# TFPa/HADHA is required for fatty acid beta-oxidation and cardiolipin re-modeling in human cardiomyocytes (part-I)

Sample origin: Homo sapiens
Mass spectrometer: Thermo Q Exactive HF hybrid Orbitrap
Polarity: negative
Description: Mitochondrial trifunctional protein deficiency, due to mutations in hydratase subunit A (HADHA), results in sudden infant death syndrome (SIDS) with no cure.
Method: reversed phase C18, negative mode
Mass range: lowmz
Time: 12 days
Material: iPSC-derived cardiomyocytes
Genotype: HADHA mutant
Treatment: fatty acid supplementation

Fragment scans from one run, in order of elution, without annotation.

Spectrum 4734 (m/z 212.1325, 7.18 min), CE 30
156.0113 20
148.1122 100
146.0964 43
141.0004 34
136.0428 20
134.0271 5
92.0493 26

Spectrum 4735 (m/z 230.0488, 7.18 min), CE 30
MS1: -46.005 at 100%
225.7467 100
184.0441 93
129.9967 85

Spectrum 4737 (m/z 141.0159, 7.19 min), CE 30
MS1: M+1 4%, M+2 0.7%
141.0197 100
135.1601 54
95.0242 55
70.6176 58

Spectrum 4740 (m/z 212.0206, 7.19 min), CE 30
156.0115 23
148.1122 100
146.0966 49
141.0004 29
136.0428 23
134.0269 7
92.0494 29

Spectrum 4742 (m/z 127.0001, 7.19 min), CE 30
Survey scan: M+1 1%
117.1067 96
117.0388 100
113.8706 81
111.1162 89
111.0167 93
100.0394 79
96.9150 83
86.8940 97
80.0263 74

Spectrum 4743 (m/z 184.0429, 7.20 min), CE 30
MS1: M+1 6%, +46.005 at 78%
184.0427 100
182.0276 1
166.0322 13
157.0511 2
143.0954 1
94.9794 3
78.9846 1
76.9687 5

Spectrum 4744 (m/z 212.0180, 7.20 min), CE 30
156.0114 21
148.1122 100
146.0964 42
141.0004 30
136.0427 21
92.0494 28

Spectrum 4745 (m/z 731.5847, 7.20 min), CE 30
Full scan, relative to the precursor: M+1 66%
310.1618 81
220.6756 100
152.4249 73
143.8951 83
120.4647 80
82.5986 80
71.5777 86

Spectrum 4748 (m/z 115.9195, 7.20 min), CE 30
115.9197 81
99.9246 16
94.0421 13
90.0508 15
89.0132 100

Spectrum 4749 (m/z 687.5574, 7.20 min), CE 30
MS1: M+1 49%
373.9942 63
311.1893 64
296.9484 69
220.1760 100
111.9449 66
84.9935 66

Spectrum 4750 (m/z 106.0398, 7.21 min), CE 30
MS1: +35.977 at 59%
106.0399 100

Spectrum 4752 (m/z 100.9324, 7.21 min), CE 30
100.9324 100
99.9246 77

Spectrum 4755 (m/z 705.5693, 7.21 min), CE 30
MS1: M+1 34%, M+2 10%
645.5275 100
627.5212 98
325.2795 9
181.9059 9
165.0230 10

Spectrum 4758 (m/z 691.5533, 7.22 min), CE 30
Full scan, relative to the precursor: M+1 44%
645.5264 99
627.5253 100
280.0763 28
279.1904 26
234.7316 25
217.9510 35
217.9311 33
209.8764 23
133.9902 24

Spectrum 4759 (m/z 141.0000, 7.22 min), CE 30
111.4746 88
103.8800 83
92.2063 100

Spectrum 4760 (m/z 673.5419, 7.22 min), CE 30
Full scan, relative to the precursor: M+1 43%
481.2990 22
398.3695 16
281.2491 73
255.2333 100
152.9948 76
78.9576 34
72.9053 18

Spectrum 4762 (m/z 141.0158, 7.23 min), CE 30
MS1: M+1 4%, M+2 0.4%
141.0187 100
114.0091 71
86.0318 63

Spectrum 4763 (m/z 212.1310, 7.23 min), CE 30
156.0115 18
148.1122 100
146.0965 46
141.0004 33
136.0428 22
134.0270 6
92.0493 28

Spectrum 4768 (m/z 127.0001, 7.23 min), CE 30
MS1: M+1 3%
74.0773 100

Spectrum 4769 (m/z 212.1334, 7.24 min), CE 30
212.1354 8
156.0114 20
148.1122 100
146.0965 44
141.0005 32
136.0428 21
92.0494 30

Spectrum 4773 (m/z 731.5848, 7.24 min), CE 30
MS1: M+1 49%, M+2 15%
694.5997 100
533.4708 88
485.9919 92
296.6796 87
84.0077 84

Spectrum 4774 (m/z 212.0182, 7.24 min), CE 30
156.0115 21
148.1122 100
146.0965 44
141.0005 34
136.0428 26
134.0271 6
92.0493 28

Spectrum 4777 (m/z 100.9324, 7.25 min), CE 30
100.9324 100
74.1726 1

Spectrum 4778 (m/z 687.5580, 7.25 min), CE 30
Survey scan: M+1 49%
143.0743 84
98.8717 84
94.9142 100
76.0158 85

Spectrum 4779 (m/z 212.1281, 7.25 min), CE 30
156.0117 21
148.1122 100
146.0964 46
141.0005 28
136.0427 20
92.0494 28

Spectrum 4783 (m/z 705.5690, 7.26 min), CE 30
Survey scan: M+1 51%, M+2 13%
645.5306 100
627.5240 82
450.8202 10
430.1678 10
348.7800 8
304.2611 9
213.2165 8

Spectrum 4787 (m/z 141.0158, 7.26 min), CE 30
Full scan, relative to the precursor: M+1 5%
90.4767 100
83.8501 98

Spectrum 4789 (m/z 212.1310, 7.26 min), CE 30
156.0115 20
148.1122 100
146.0965 45
141.0004 28
136.0426 25
134.0271 6
92.0493 29

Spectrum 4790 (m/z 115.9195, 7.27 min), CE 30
115.9198 100
104.0096 12
99.9241 13
89.0134 97
84.9218 14

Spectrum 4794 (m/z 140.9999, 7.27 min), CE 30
137.0117 75
135.0790 77
128.0141 100
124.1056 74
118.8668 72
117.8538 76
104.0919 74
104.0248 100
102.0957 79
100.1207 71
99.9236 80
86.1082 71
86.0008 63
84.9740 70
84.9503 68
81.9261 83
71.0909 66
70.9730 69

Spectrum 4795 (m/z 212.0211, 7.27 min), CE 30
156.0114 21
148.1121 100
146.0965 44
141.0004 28
136.0428 21
92.0492 28

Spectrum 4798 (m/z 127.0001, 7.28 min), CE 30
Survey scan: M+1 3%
113.6725 84
86.2766 76
76.6471 100

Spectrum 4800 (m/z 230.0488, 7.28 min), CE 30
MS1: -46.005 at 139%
220.6796 100
184.2511 43
153.7265 44
128.7994 49

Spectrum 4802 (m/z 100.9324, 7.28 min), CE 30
100.9324 100
99.9246 82

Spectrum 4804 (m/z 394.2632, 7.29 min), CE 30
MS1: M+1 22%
309.3279 86
304.2626 100
147.1776 74
130.9313 73
70.0603 78

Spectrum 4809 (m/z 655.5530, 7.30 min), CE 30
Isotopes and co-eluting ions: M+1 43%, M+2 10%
629.4424 100
551.4520 95
134.1516 84
115.9196 96
85.0245 85
83.0010 89

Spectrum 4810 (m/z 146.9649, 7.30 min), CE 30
83.8340 100

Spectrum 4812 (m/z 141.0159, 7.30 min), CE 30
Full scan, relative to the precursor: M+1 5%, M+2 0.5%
141.0189 100
115.8598 73
101.8878 75
89.0894 71
79.0019 85

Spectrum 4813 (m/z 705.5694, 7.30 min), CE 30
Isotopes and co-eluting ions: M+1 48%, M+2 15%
645.5337 100
627.5203 81
490.6767 9
466.3289 10
259.1543 11
157.8795 10
91.0290 9

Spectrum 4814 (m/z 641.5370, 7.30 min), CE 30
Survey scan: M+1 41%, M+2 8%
589.7574 83
457.5456 95
357.7057 97
304.2593 100
90.0218 92

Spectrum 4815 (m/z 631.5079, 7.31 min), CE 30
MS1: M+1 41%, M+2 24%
607.4139 62
261.4729 72
224.2209 68
220.6880 100
96.8247 58

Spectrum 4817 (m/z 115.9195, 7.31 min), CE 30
115.9195 100
99.9249 15
89.0133 35

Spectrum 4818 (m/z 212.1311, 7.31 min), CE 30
156.0116 22
148.1122 100
146.0965 45
141.0005 35
136.0429 23
134.0271 5
92.0493 33

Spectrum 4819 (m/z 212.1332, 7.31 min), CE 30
212.1353 8
156.0116 23
148.1122 100
146.0964 50
141.0005 34
136.0428 23
134.0270 6
92.0493 31

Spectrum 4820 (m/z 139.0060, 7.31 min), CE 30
139.0060 27
107.2714 5
96.9589 100
85.4825 5
74.4899 4
72.0402 5

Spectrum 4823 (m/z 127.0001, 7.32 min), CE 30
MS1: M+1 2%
113.1175 95
90.7515 100
86.3514 85

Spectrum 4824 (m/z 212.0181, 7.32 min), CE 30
156.0117 22
148.1122 100
146.0966 47
141.0004 29
136.0428 22
92.0493 26

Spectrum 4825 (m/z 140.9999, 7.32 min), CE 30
98.9550 100

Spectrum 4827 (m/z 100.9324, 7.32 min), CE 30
100.9324 100
83.9298 1

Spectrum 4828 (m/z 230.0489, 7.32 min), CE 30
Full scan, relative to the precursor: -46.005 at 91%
217.5422 100
184.0437 41
109.8654 23
102.5400 26
80.3354 29
79.1409 28
75.5691 27
73.7913 25

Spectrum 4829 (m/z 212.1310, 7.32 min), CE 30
156.0115 23
148.1122 100
146.0965 43
141.0004 27
136.0425 21
134.0271 6
92.0493 32

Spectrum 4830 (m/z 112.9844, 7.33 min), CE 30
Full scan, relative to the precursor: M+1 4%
87.7830 83
83.1847 100

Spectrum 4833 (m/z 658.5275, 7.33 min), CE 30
612.3974 54
568.2787 14
480.2979 100
305.1777 13
278.9241 13
115.9195 18

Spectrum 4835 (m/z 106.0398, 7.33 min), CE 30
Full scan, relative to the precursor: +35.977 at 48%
106.0398 100
79.0287 3
75.9886 3
74.5061 3

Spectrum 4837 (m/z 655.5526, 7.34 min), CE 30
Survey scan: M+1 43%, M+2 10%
623.8327 100
443.4440 85
225.9592 81
127.9537 78

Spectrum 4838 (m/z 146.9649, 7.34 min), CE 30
131.9779 100
111.5171 90

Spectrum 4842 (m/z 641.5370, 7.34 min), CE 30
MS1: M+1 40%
465.3690 25
217.9485 100
198.6762 29
177.9140 26
162.4847 24
91.3088 26
79.6899 25

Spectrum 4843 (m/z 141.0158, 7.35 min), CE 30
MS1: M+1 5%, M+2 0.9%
118.7817 100
92.0230 78
89.8068 92
77.2604 88

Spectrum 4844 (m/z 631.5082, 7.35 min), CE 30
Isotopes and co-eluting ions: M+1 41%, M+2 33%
304.2554 100
215.5257 68
137.1566 63
112.1944 64
103.9124 73
97.5688 60

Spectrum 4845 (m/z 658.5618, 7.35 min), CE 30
612.3972 49
480.2971 100
314.0324 26
113.9855 22

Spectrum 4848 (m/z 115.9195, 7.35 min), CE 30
115.9196 100
99.9247 25
89.0131 28

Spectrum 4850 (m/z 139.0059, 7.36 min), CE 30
139.0060 39
96.9589 100

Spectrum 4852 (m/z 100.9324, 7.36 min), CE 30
100.9666 1
100.9323 100
99.9246 68
